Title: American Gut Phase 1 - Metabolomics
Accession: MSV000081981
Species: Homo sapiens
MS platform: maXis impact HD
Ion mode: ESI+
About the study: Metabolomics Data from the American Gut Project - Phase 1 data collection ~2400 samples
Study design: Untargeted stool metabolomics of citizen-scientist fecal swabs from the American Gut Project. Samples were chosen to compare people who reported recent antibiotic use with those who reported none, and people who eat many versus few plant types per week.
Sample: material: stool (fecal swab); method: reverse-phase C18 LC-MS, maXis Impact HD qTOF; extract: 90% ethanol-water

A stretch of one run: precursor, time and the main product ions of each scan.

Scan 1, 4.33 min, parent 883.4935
154.023 7
284.148 10
343.164 16
344.170 6
416.213 6
448.189 7
465.222 8
500.220 7
502.294 9
507.238 9
508.243 21
509.246 12
515.296 7
561.306 18
591.304 7
631.307 24
632.307 9
633.329 58
634.337 20
635.342 14
758.416 8
759.422 6
760.436 8
761.441 6
879.482 11
880.450 10
881.485 36
883.495 100

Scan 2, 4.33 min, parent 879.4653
154.129 20
160.906 18
343.167 28
390.212 34
434.206 35
463.213 28
464.219 22
466.236 18
470.689 26
487.246 21
500.299 18
506.246 23
507.222 34
508.249 67
509.242 38
510.251 19
562.295 20
591.321 30
631.310 100
632.337 30
633.343 90
634.331 36
634.438 20
792.248 18
816.877 18
857.333 18
877.476 19
879.460 92

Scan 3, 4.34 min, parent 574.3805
89.060 24
133.081 18
142.943 7
143.105 100
144.111 29
155.097 7
161.062 7
166.098 8
169.010 7
221.137 9
224.150 8
243.146 7
276.186 7
297.136 8
324.255 8
343.056 7
353.221 8
405.098 7
459.270 7
463.256 14
472.994 7
505.767 8
524.214 7
557.361 19
558.347 13
559.366 8
571.266 11
574.384 77

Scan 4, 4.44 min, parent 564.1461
89.056 4
95.052 3
107.073 3
117.089 3
135.121 4
144.077 6
177.111 4
230.134 3
233.786 3
293.070 3
327.668 4
339.194 3
346.184 3
415.717 4
432.104 5
445.109 11
446.073 3
446.118 30
447.125 11
482.276 4
490.725 3
503.130 5
505.128 26
506.133 17
561.270 4
562.125 8
562.157 14
564.146 100

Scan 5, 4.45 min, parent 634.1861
89.060 7
125.059 7
126.093 8
147.068 8
155.093 9
167.118 9
177.112 19
199.117 8
205.021 8
207.042 8
222.025 9
232.121 8
247.150 7
253.053 7
288.145 9
515.162 15
516.152 10
517.163 10
531.148 11
535.102 13
552.313 7
575.186 20
575.244 7
576.177 16
609.328 9
632.171 13
632.193 13
634.184 100

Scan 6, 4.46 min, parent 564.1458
102.071 2
371.082 2
404.080 1
406.720 1
431.088 3
444.130 2
445.110 5
446.118 23
447.124 9
448.118 1
460.439 1
481.997 1
485.089 1
492.116 2
492.536 2
503.132 2
504.150 1
505.131 26
506.138 8
507.136 4
523.263 2
556.624 2
561.240 2
561.342 3
561.801 2
562.155 8
562.275 2
564.144 100

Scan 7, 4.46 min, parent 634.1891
89.064 8
282.160 8
297.243 10
321.144 8
331.953 7
352.205 10
383.736 8
405.107 9
415.507 10
472.134 10
486.117 8
487.120 10
515.047 9
516.167 16
517.140 8
546.350 10
575.177 25
575.659 7
577.132 10
591.151 8
591.188 8
600.246 10
604.130 8
631.276 9
631.337 11
631.382 9
632.171 13
634.184 100

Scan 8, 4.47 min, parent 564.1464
177.111 1
180.100 1
236.130 1
259.845 1
269.006 1
283.195 1
357.169 1
379.231 1
404.828 1
431.095 1
432.099 1
444.132 2
445.110 10
446.119 21
447.123 9
448.134 2
503.144 3
505.133 29
506.136 11
507.137 3
508.153 1
523.133 1
549.867 1
561.202 1
561.279 1
561.321 1
562.148 10
564.147 100

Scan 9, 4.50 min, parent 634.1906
89.059 7
115.960 8
133.088 12
155.098 23
169.112 8
190.120 9
202.095 7
302.108 7
314.311 6
341.192 7
415.126 7
469.109 8
516.165 7
517.161 11
531.147 14
573.177 10
575.166 19
576.138 7
577.188 7
590.166 10
597.239 7
597.420 7
604.134 23
604.549 6
613.134 8
632.165 7
632.298 11
634.189 100

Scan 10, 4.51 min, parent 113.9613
90.948 100
100.942 15
102.939 7
108.956 29
113.965 66

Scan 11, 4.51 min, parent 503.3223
83.087 6
113.966 7
142.020 6
147.036 8
168.110 5
191.118 6
203.093 6
206.103 5
210.119 6
265.158 6
271.022 11
277.100 6
300.995 8
308.161 8
311.290 6
314.155 11
331.831 7
353.139 6
381.198 9
390.058 6
401.120 6
405.255 6
411.037 6
437.053 6
449.259 6
474.152 6
500.261 14
503.316 100

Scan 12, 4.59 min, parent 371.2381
109.109 7
135.122 10
143.035 10
155.977 6
173.134 6
177.130 12
179.095 6
192.858 6
200.077 6
237.150 11
243.940 7
245.185 7
247.924 7
261.192 7
273.117 7
277.211 6
279.234 7
286.922 7
297.170 6
306.949 11
308.000 8
329.194 19
338.996 7
339.054 9
350.096 7
359.249 6
369.227 9
371.240 100

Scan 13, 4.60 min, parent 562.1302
133.089 4
165.104 4
166.089 3
171.136 5
177.114 5
335.176 3
371.220 3
413.203 4
431.098 11
433.108 6
444.111 7
445.109 32
446.119 76
447.121 31
448.122 4
461.110 3
475.115 4
502.730 4
503.135 15
504.134 4
505.133 100
506.136 45
507.134 8
520.118 12
520.195 3
530.579 3
546.141 3
562.138 42

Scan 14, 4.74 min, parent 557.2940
87.044 8
89.020 8
89.063 7
103.076 8
109.060 9
109.104 8
117.089 12
124.079 9
162.115 8
175.117 9
199.024 8
199.100 11
199.133 7
217.125 7
221.139 8
254.077 7
290.164 9
345.165 9
432.114 8
461.105 9
473.193 10
477.502 9
500.085 7
518.037 11
526.597 8
541.394 10
555.251 8
557.291 100

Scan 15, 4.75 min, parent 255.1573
89.067 11
116.985 7
161.981 10
192.957 5
198.986 9
219.071 9
230.961 6
231.116 7
239.146 11
255.154 100

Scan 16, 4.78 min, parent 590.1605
89.062 3
133.086 2
171.138 2
177.115 3
198.993 2
225.186 3
230.141 2
263.158 2
287.128 2
299.138 5
346.194 2
457.108 2
459.121 2
470.141 5
471.127 11
472.132 21
473.133 10
474.142 4
529.158 4
531.149 47
532.154 17
533.152 5
587.286 9
588.169 10
588.295 8
590.161 100

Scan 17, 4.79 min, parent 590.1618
89.059 1
299.139 2
299.180 1
456.100 2
457.117 3
470.140 3
471.126 9
472.135 33
473.140 10
474.147 1
529.154 3
530.160 1
531.149 41
532.154 13
533.153 3
587.287 2
587.328 1
588.163 8
588.278 2
590.162 100

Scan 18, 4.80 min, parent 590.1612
457.111 3
470.142 1
471.128 3
472.134 17
473.135 7
474.138 1
529.157 3
531.148 33
532.149 10
533.151 3
588.161 7
590.162 100

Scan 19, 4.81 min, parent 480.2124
99.078 8
106.072 7
134.062 10
139.060 8
159.008 10
162.062 7
166.090 7
194.087 10
255.046 13
261.191 10
269.129 14
299.140 20
319.155 12
320.177 7
332.176 10
333.179 10
364.163 16
392.197 17
396.674 8
419.215 15
452.217 38
453.225 9
459.235 9
462.186 14
463.202 9
469.323 8
475.071 7
480.217 100

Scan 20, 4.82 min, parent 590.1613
456.099 1
457.112 1
470.130 2
471.126 7
472.132 24
473.139 7
474.145 1
529.149 3
530.142 1
531.148 30
532.151 12
533.158 2
588.163 9
590.161 100

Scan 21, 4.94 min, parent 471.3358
89.059 4
133.086 5
171.138 100
172.141 12
177.112 3
453.306 16
454.308 5
471.336 4

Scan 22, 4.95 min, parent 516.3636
133.086 4
171.138 100
172.142 9
497.333 16
498.339 4
514.358 19

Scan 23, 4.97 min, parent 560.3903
89.059 5
133.086 4
171.138 100
172.141 12
541.358 21
542.360 5
558.385 40
560.389 3

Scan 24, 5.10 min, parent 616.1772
85.099 3
171.136 6
225.992 3
229.919 3
241.945 3
245.936 4
246.922 5
247.933 6
267.943 4
269.936 6
274.933 3
289.943 3
311.948 3
331.948 3
391.960 3
393.974 5
475.959 3
475.993 4
477.984 3
498.151 17
499.155 3
540.006 5
557.158 15
558.008 3
558.172 6
613.331 3
614.190 5
616.177 100

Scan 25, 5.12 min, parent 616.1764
212.915 4
227.927 2
243.943 2
245.939 2
247.936 4
254.926 2
265.940 2
269.935 2
291.938 2
331.959 2
393.975 2
469.122 1
483.126 3
496.157 3
497.147 10
498.150 36
499.153 9
500.151 2
540.005 3
555.173 3
557.163 47
558.038 2
558.167 15
559.173 3
614.183 9
616.176 100

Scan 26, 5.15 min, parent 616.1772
243.942 2
246.918 1
269.937 1
331.954 2
475.997 2
483.128 3
484.128 2
496.155 2
497.144 5
498.149 29
499.155 6
543.140 1
555.168 2
557.163 37
558.168 15
559.167 3
614.182 7
616.178 100

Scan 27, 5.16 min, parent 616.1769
247.934 1
267.937 1
483.129 2
496.151 1
497.141 5
498.151 19
499.153 7
500.154 2
555.164 2
556.169 1
557.164 30
558.167 8
559.169 1
614.179 7
616.177 100

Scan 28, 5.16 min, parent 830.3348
437.190 4
498.149 13
499.155 6
557.167 26
558.170 7
614.179 9
616.179 100
617.182 43
618.185 11

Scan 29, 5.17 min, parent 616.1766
274.931 1
482.121 1
483.128 2
484.134 2
496.152 2
497.144 6
498.150 20
499.152 6
500.150 1
555.167 3
557.163 30
558.165 12
559.170 2
614.183 7
616.177 100

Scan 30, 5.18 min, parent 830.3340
415.243 3
437.193 3
438.191 6
440.215 4
467.136 4
490.556 4
498.145 11
499.155 4
518.184 4
519.288 3
531.712 3
535.124 4
555.172 10
557.164 29
558.170 10
559.161 4
584.767 3
588.560 5
614.177 11
615.180 4
616.178 100
617.181 52
618.181 11
634.190 6
635.027 5
773.452 4
793.471 4
827.486 4

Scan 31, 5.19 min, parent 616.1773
245.936 1
247.934 1
468.108 1
482.119 1
483.127 3
496.153 2
497.142 7
498.151 22
499.154 9
555.166 2
557.163 30
558.166 11
559.169 3
614.182 8
616.177 100

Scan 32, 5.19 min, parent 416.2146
118.070 3
119.084 100
120.088 18
121.094 3
129.055 4
133.058 4
135.079 19
263.012 5
281.134 4
394.166 4
408.017 4

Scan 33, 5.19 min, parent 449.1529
127.112 6
181.996 10
189.978 6
198.908 10
231.064 7
243.050 6
267.201 10
277.005 9
317.010 6
327.227 8
331.179 10
383.096 7
387.310 8
401.115 11
403.122 9
405.154 10
419.124 7
421.131 35
422.138 10
423.168 12
426.143 46
427.146 9
428.150 17
444.147 100
445.154 21
446.144 14
446.187 8
449.155 8

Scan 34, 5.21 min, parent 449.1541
169.156 7
170.916 7
180.995 8
189.033 9
203.048 7
212.269 9
240.958 8
254.138 7
254.973 7
277.002 11
301.120 7
365.086 15
383.097 8
386.117 7
401.120 13
403.127 25
404.136 9
405.167 15
421.133 32
422.134 15
424.147 10
426.139 48
427.144 10
428.184 10
444.150 100
445.147 14
446.156 17
447.291 8

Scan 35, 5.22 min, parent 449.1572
149.135 29
178.979 10
208.035 11
287.826 17
317.014 10
320.063 10
329.197 26
341.235 10
363.058 11
365.072 11
381.082 33
383.100 12
385.103 16
403.123 12
405.161 18
406.179 11
413.317 10
415.131 12
421.134 64
421.184 10
422.130 22
426.139 100
427.135 15
442.162 12
444.149 89
445.147 28
446.151 22
447.281 12

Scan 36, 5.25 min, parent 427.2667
95.084 3
155.005 4
198.055 3
211.197 3
216.061 6
254.249 10
255.254 4
285.241 100
286.249 18
287.251 7
365.204 7
384.107 3
408.251 17
427.270 11

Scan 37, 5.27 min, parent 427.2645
93.072 3
95.086 3
131.084 5
155.013 5
190.119 3
196.963 4
211.206 4
216.065 15
254.247 14
285.243 100
286.246 14
324.145 3
351.057 4
365.206 10
391.811 3
401.078 3
408.202 3
408.253 11
409.254 9
425.237 7
427.267 8

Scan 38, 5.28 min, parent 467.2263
116.060 9
131.086 9
184.068 10
187.027 9
188.158 8
204.996 7
205.160 14
209.025 10
215.169 8
230.035 7
242.286 7
301.999 9
312.990 9
325.027 7
347.179 11
363.068 9
370.047 10
391.219 10
407.208 10
408.209 9
420.186 7
421.194 7
437.178 11
444.140 12
445.150 9
459.021 7
465.244 7
467.226 100

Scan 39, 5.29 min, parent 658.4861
117.091 4
175.133 4
233.175 3
497.142 5
498.151 18
499.151 8
557.164 34
558.169 12
614.165 3
615.179 4
616.111 6
616.177 100
617.180 38
618.183 6

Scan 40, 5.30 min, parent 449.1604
135.023 9
199.019 9
217.002 8
379.091 11
383.089 11
383.119 8
385.108 12
387.098 9
391.210 8
393.100 8
401.150 8
403.125 16
405.164 12
406.171 8
419.175 9
421.135 40
422.130 14
422.158 8
423.171 18
426.139 57
427.149 18
428.143 11
442.151 9
444.146 100
445.157 29
446.157 16
447.167 11
447.292 13

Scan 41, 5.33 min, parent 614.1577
483.132 7
484.134 5
495.144 3
496.153 7
497.145 18
498.150 69
499.151 23
500.156 4
555.165 6
557.164 100
558.167 31
559.172 5
572.146 6

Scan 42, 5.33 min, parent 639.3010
78.022 28
87.042 11
89.060 12
102.072 13
103.037 12
155.144 11
166.083 12
321.844 12
323.263 16
345.208 17
354.190 11
420.232 13
437.261 10
459.215 15
473.283 10
521.961 12
533.776 13
553.682 16
559.268 15
569.004 10
580.278 19
582.241 11
582.326 10
595.515 12
610.813 12
636.368 14
636.658 14
639.304 100

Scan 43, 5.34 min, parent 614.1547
482.112 3
483.127 8
484.124 5
496.148 7
497.142 21
498.151 67
499.153 19
513.140 3
543.148 5
555.167 8
557.164 100
558.166 29
572.148 5
573.164 3

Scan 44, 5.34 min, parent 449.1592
151.980 10
165.011 12
225.020 14
226.041 10
231.083 12
284.129 17
288.169 9
292.009 11
296.020 10
311.007 11
368.120 11
375.055 9
381.078 12
383.095 10
385.108 17
401.103 15
403.128 27
405.171 10
421.136 80
422.137 36
424.134 12
426.140 62
427.140 52
437.198 12
444.149 100
445.154 26
446.161 17
447.286 19

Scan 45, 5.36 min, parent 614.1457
483.135 4
484.134 5
496.154 9
497.143 26
498.149 72
499.150 27
513.140 3
555.172 8
557.164 100
558.164 40
559.168 10
572.156 8

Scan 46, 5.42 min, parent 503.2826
99.072 5
129.050 4
145.048 6
150.088 5
159.120 4
171.138 7
175.028 5
203.057 9
207.012 5
211.151 4
264.958 5
293.173 4
357.137 4
370.736 5
387.142 4
395.094 5
399.128 4
423.475 5
435.153 17
436.146 4
440.152 27
455.370 6
458.164 23
459.166 11
476.316 5
481.186 5
501.378 4
503.283 100

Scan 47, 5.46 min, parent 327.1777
91.056 12
121.101 7
133.068 7
159.007 9
172.010 4
185.029 8
186.028 7
194.983 7
199.039 7
204.873 6
250.061 7
257.172 4
267.194 4
270.131 8
286.953 5
325.158 8
327.177 100

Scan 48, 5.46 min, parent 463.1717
131.083 12
138.061 9
169.008 11
194.028 9
208.013 11
227.054 12
232.081 10
257.048 9
292.983 13
362.030 11
375.070 10
381.125 15
383.150 19
385.278 12
394.069 11
395.101 17
397.146 9
415.140 13
420.135 13
433.209 10
435.146 46
436.146 23
440.152 41
441.158 11
452.254 10
458.166 100
459.157 13
461.318 10

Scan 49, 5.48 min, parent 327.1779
79.053 8
85.100 9
98.974 6
107.083 6
109.100 8
110.892 6
116.066 5
137.090 6
139.075 7
143.054 5
144.092 5
149.042 5
149.106 6
177.011 8
185.023 12
190.165 6
196.118 6
204.851 7
226.107 9
253.291 5
261.218 9
265.137 5
285.152 7
303.158 7
322.248 9
325.152 7
327.180 100

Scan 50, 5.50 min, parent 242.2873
123.117 90
130.006 100
160.966 69

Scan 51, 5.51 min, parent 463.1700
109.100 11
110.105 10
162.983 22
167.012 10
177.105 15
239.060 12
255.081 15
269.207 13
323.274 12
336.137 14
340.042 12
352.075 12
379.084 16
397.113 11
399.130 12
415.136 11
417.131 14
419.157 13
420.179 11
435.151 70
437.159 26
440.152 52
441.169 16
443.154 13
456.162 12
458.167 100
459.170 19
460.545 11
